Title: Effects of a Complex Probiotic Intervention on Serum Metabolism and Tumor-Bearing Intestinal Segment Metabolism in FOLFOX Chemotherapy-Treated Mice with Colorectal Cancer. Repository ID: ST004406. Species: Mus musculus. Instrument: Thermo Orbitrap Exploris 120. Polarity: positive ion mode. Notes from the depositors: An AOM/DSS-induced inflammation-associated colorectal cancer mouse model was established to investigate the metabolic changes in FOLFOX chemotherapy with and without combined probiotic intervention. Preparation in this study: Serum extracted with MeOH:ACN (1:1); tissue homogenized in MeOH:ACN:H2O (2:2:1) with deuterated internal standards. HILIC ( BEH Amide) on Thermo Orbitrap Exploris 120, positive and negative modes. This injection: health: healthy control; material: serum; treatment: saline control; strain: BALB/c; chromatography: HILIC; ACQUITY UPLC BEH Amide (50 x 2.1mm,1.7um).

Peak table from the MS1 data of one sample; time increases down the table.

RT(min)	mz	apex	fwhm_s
2.76	607.078	7.4e4	3
2.76	137.107	7.2e4	4
2.76	175.985	6.5e4	8
2.76	143.081	5.8e4	6
2.77	130.086	2.3e6	9
2.77	237.098	2.0e6	7
2.77	253.116	1.9e6	3
2.77	191.082	1.8e6	5
2.77	196.023	1.7e6	3
2.77	233.063	1.5e6	4
2.77	203.081	1.1e6	9
2.77	161.071	7.6e5	4
2.77	191.105	7.1e5	5
2.77	269.090	6.8e5	3
2.77	89.071	6.7e5	10
2.77	221.042	5.1e5	3
2.77	83.060	4.9e5	19
2.77	231.134	4.7e5	3
2.77	246.134	4.4e5	17
2.77	349.073	4.0e5	3
2.77	174.079	3.2e5	5
2.77	165.066	3.2e5	17
2.77	249.037	2.4e5	6
2.77	110.071	2.3e5	16
2.77	260.074	2.1e5	6
2.77	86.060	1.9e5	4
2.77	261.144	1.9e5	3
2.77	112.062	1.9e5	16
2.77	193.097	1.8e5	10
2.77	177.070	1.6e5	7
2.77	379.064	1.6e5	7
2.77	107.049	1.5e5	14
2.77	188.082	1.5e5	18
2.77	162.055	1.4e5	6
2.77	116.082	1.4e5	9
2.77	144.113	1.4e5	18
2.77	185.071	1.3e5	9
2.77	266.173	1.3e5	7
2.77	126.991	1.2e5	5
2.77	261.040	1.2e5	6
2.77	198.021	1.1e5	3
2.77	413.084	9.9e4	5
2.77	187.048	9.6e4	9
2.77	262.119	9.5e4	7
2.77	211.119	9.2e4	5
2.77	140.118	9.1e4	10
2.77	189.135	9.0e4	6
2.77	158.165	7.2e4	7
2.77	349.166	6.4e4	6
2.77	290.269	5.8e4	8
2.78	230.139	2.9e6	3
2.78	246.095	2.2e6	3
2.78	180.049	2.1e6	5
2.78	359.125	5.5e5	8
2.78	262.069	4.1e5	4
2.78	291.105	2.5e5	3
2.78	245.066	2.4e5	4
2.78	145.076	1.7e5	8
2.78	304.061	9.4e4	7
2.78	166.097	9.0e4	7
2.78	252.157	8.8e4	5
2.80	239.100	1.6e6	3
2.80	206.102	1.1e6	3
2.80	430.316	8.3e5	3
2.80	402.057	6.3e5	3
2.80	267.095	5.6e5	3
2.80	255.074	5.2e5	3
2.80	188.092	2.6e5	3
2.80	307.026	2.4e5	7
2.80	283.069	2.3e5	3
2.80	265.592	2.3e5	4
2.80	217.118	2.2e5	3
2.80	115.087	2.2e5	13
2.80	174.055	2.0e5	11
2.80	477.213	1.9e5	4
2.80	585.096	1.8e5	3
2.80	245.112	1.4e5	3
2.80	347.150	1.2e5	7
2.80	100.112	9.9e4	7
2.80	315.087	8.8e4	6
2.80	198.124	8.4e4	12
2.80	216.134	7.9e4	8
2.80	375.145	7.6e4	5
2.80	306.030	6.9e4	6
2.80	363.145	6.3e4	9
2.81	176.011	3.2e6	3
2.81	220.557	1.7e6	3
2.81	566.143	1.7e6	3
2.81	279.039	1.5e6	6
2.81	282.087	1.5e6	3
2.81	383.116	1.4e6	5
2.81	384.101	1.3e6	3
2.81	323.040	1.1e6	3
2.81	278.574	1.0e6	3
2.81	291.564	9.4e5	3
2.81	263.061	9.3e5	5
2.81	419.080	8.1e5	3
2.81	380.108	7.2e5	3
2.81	281.071	7.0e5	3
2.81	266.036	6.3e5	3
2.81	294.069	6.3e5	3
2.81	492.089	6.3e5	3
2.81	446.099	5.9e5	3
2.81	244.058	5.8e5	3
2.81	151.039	5.1e5	3
2.81	192.055	4.9e5	3
2.81	587.131	4.5e5	3
2.81	115.062	4.4e5	3
2.81	116.047	3.9e5	3
2.81	421.078	3.8e5	3
2.81	244.079	3.3e5	7
2.81	386.147	3.2e5	5
2.81	98.035	3.0e5	3
2.81	301.061	2.8e5	3
2.81	292.074	2.8e5	3
2.81	384.602	2.7e5	3
2.81	348.078	2.7e5	4
2.81	184.003	2.6e5	5
2.81	528.141	2.4e5	3
2.81	300.024	2.4e5	3
2.81	296.021	2.3e5	3
2.81	600.093	2.2e5	3
2.81	178.009	2.2e5	3
2.81	143.019	2.1e5	3
2.81	494.595	2.0e5	3
2.81	307.062	2.0e5	3
2.81	212.569	2.0e5	3
2.81	182.033	1.9e5	3
2.81	184.046	1.8e5	5
2.81	422.056	1.8e5	3
2.81	323.082	1.8e5	3
2.81	438.034	1.8e5	3
2.81	615.122	1.7e5	3
2.81	342.035	1.7e5	3
2.81	361.166	1.5e5	3
2.81	309.049	1.4e5	3
2.81	439.073	1.3e5	3
2.81	99.055	1.2e5	17
2.81	139.531	1.2e5	3
2.81	409.112	1.1e5	3
2.81	265.077	1.1e5	3
2.81	604.090	1.1e5	3
2.81	142.977	9.6e4	3
2.81	403.106	9.5e4	3
2.81	187.079	8.7e4	3
2.81	288.155	8.6e4	5
2.81	182.081	8.5e4	8
2.81	412.054	6.7e4	5
2.81	238.095	6.7e4	3
2.81	139.123	5.9e4	10
2.82	462.077	2.9e6	3
2.82	435.058	2.0e6	3
2.82	282.013	1.7e6	4
2.82	191.039	6.0e5	3
2.82	399.080	4.1e5	4
2.82	117.102	3.6e5	8
2.82	459.103	3.5e5	5
2.82	245.150	2.8e5	7
2.82	219.018	2.8e5	4
2.82	400.569	2.7e5	3
2.82	158.996	2.7e5	5
2.82	286.090	1.9e5	9
2.82	154.026	1.8e5	3
2.82	339.060	1.7e5	4
2.82	130.526	1.5e5	3
2.82	292.051	1.4e5	3
2.82	158.972	1.3e5	14
2.82	544.118	1.3e5	3
2.82	201.052	1.2e5	3
2.82	302.064	1.2e5	7
2.82	586.136	1.1e5	3
2.82	254.994	1.0e5	3
2.83	274.570	8.0e5	3
2.83	140.068	7.4e5	5
2.83	552.330	7.1e5	3
2.83	363.090	3.3e5	7
2.83	212.114	3.1e5	3
2.83	156.042	2.8e5	5
2.83	364.055	2.0e5	4
2.83	229.155	1.4e5	3
2.83	492.203	9.4e4	3
2.83	265.116	9.0e4	6
2.83	197.140	8.4e4	6
2.84	277.089	1.8e6	3
2.84	390.106	1.7e6	7
2.84	549.803	1.7e6	3
2.84	278.077	1.3e6	4
2.84	262.552	1.2e6	3
2.84	524.096	9.7e5	2
2.84	259.115	8.4e5	3
2.84	256.095	7.5e5	6
2.84	293.063	4.6e5	3
2.84	111.017	4.1e5	7
2.84	294.051	3.9e5	5
2.84	319.103	3.0e5	5
2.84	386.124	1.9e5	8
2.84	218.064	1.8e5	6
2.84	288.087	1.6e5	7
2.84	202.069	1.6e5	14
2.84	302.085	1.3e5	5
